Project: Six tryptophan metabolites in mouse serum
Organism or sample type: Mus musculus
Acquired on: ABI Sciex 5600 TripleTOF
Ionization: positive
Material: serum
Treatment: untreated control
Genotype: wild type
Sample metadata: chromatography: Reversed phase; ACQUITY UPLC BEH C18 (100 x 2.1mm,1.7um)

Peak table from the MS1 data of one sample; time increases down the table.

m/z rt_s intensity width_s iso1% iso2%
344.1807 12 1.2e2 14 - -
354.2524 14 3.6e2 17 - -
90.9473 14 2.1e2 14 - -
569.3929 14 1.8e2 24 - -
605.3881 14 1.6e2 31 - -
403.2290 14 1.3e2 10 - -
255.8329 14 1.2e2 21 - -
153.0906 14 1.2e2 29 - -
277.8626 14 9.2e1 31 - -
374.2241 17 1.3e2 24 - -
418.2490 17 1.1e2 24 - -
265.8611 17 1.0e2 33 - -
185.9864 17 1.0e2 14 - -
301.1401 17 1.0e2 24 - -
309.2034 17 1.0e2 24 - -
144.9821 17 8.9e1 33 - -
575.3441 17 7.7e1 21 - -
136.9218 19 1.0e2 17 - -
445.2393 22 1.1e2 26 - -
351.2356 24 3.0e2 24 - -
315.1444 24 1.1e2 26 - -
229.1022 24 1.1e2 21 - -
144.9597 24 1.0e2 21 - -
171.0623 24 9.4e1 31 - -
396.2629 24 8.8e1 29 - -
245.8937 24 8.1e1 21 - -
201.8868 24 6.0e1 24 - -
533.3320 26 3.1e2 12 - -
327.1783 26 2.5e2 40 - -
385.2174 26 2.2e2 7 - -
390.2543 26 1.9e2 10 - -
301.8555 26 1.5e2 21 - -
166.9572 26 1.2e2 31 - -
503.3181 26 1.2e2 12 - -
242.1089 26 1.1e2 14 - -
239.1584 26 1.0e2 14 - -
157.0464 26 1.0e2 19 - -
197.9012 26 9.4e1 24 - -
211.0572 26 7.8e1 14 - -
299.1100 29 1.1e2 19 - -
61.0283 31 6.1e1 17 - -
53.9391 31 5.7e1 19 - -
153.1270 31 5.5e1 36 - -
358.1999 33 9.8e1 21 - -
199.0575 33 6.2e1 14 - -
467.3218 36 2.3e2 24 - -
445.2440 36 1.5e2 29 - -
163.0760 36 1.4e2 33 - -
347.2418 36 1.2e2 24 - -
136.9266 36 1.2e2 14 - -
448.2959 36 1.2e2 10 - -
169.0470 36 1.1e2 14 - -
341.0964 36 1.1e2 19 - -
352.1933 36 1.1e2 24 - -
352.2413 36 1.1e2 12 - -
193.0831 36 1.1e2 26 - -
374.1008 36 9.2e1 26 - -
245.0997 36 8.3e1 21 - -
271.2620 36 7.8e1 26 - -
200.0973 36 7.5e1 14 - -
382.7891 36 7.2e1 19 - -
175.9776 36 6.6e1 12 - -
426.3134 38 2.5e2 7 - -
371.3160 38 1.9e2 12 - -
219.8973 38 1.8e2 31 - -
231.1592 38 1.7e2 36 - -
330.8439 38 1.7e2 14 - -
561.3234 38 1.4e2 31 - -
69.0103 38 1.3e2 31 - -
298.8525 38 1.3e2 12 - -
228.0898 38 1.3e2 40 - -
185.1151 38 1.3e2 26 - -
201.0736 38 1.3e2 29 - -
179.1055 38 1.2e2 19 - -
423.2570 38 1.2e2 19 - -
563.3756 38 1.1e2 24 - -
241.0686 38 1.1e2 38 - -
297.0826 38 1.1e2 29 - -
163.9401 38 9.4e1 43 - -
225.0721 38 9.3e1 12 - -
281.8974 38 9.1e1 24 - -
283.2630 38 9.1e1 14 - -
239.2373 38 9.0e1 26 - -
414.2677 38 7.9e1 17 - -
324.8440 38 7.0e1 17 - -
267.2689 38 6.3e1 17 - -
257.0998 41 9.4e1 17 - -
392.8150 41 9.1e1 26 - -
229.1041 41 8.0e1 17 - -
258.1380 41 7.7e1 19 - -
442.3381 41 6.2e1 19 - -
141.0522 41 5.9e1 19 - -
55.0091 45 2.2e2 33 - -
235.1674 45 9.6e1 43 - -
385.2205 45 8.4e1 12 - -
194.1177 48 2.9e2 12 - -
122.9639 48 1.7e2 14 - -
332.2128 48 1.6e2 21 - -
234.0979 48 8.8e1 21 - -
275.1630 50 2.0e2 12 - -
